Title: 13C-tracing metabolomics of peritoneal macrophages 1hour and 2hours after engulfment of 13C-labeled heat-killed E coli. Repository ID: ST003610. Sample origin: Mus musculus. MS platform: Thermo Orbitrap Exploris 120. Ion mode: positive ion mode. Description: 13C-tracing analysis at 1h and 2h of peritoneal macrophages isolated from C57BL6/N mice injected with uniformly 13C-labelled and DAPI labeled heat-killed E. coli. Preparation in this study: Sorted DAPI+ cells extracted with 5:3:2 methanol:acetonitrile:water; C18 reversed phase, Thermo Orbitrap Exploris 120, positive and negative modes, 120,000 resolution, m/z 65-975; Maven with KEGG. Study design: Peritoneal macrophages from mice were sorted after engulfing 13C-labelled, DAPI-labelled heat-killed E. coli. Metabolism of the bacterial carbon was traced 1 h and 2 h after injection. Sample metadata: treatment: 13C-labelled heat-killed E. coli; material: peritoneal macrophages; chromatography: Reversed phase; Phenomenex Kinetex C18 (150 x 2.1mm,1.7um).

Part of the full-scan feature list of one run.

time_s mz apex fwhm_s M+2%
80 84.082 4.1e4 2 -
81 101.096 1.1e5 52 -
81 120.081 9.9e4 14 -
81 87.004 3.0e5 56 -
81 202.078 8.0e5 29 -
82 176.972 5.3e5 44 -
82 159.969 4.5e5 58 -
82 223.988 4.5e5 7 -
82 158.003 3.4e5 59 -
82 369.352 4.1e4 65 -
83 91.028 1.4e5 60 -
83 111.020 9.1e5 4 -
83 102.034 5.4e5 19 -
83 118.528 2.0e5 3 -
83 186.131 5.9e4 51 -
84 331.916 4.3e4 59 -
84 159.965 7.6e4 47 -
84 148.019 5.0e4 58 -
84 99.531 3.1e5 21 -
85 141.114 3.0e5 19 -
85 161.970 5.1e4 58 -
86 79.018 4.9e5 29 -
86 119.086 2.1e5 28 -
86 182.029 5.5e4 38 -
86 179.493 4.5e4 42 -
87 105.016 4.9e4 23 -
88 403.233 5.7e5 62 -
88 343.212 1.6e5 68 -
88 81.521 8.1e5 8 -
89 100.510 5.5e5 19 -
89 100.076 2.0e5 62 -
91 182.962 8.6e4 59 -
91 185.154 4.1e4 66 -
92 82.022 4.3e4 7 -
92 219.134 7.8e4 13 -
93 148.977 2.3e5 15 -
93 158.964 4.4e4 2 -
93 200.972 4.2e5 58 -
95 102.034 4.4e5 2 -
95 141.114 3.0e5 12 -
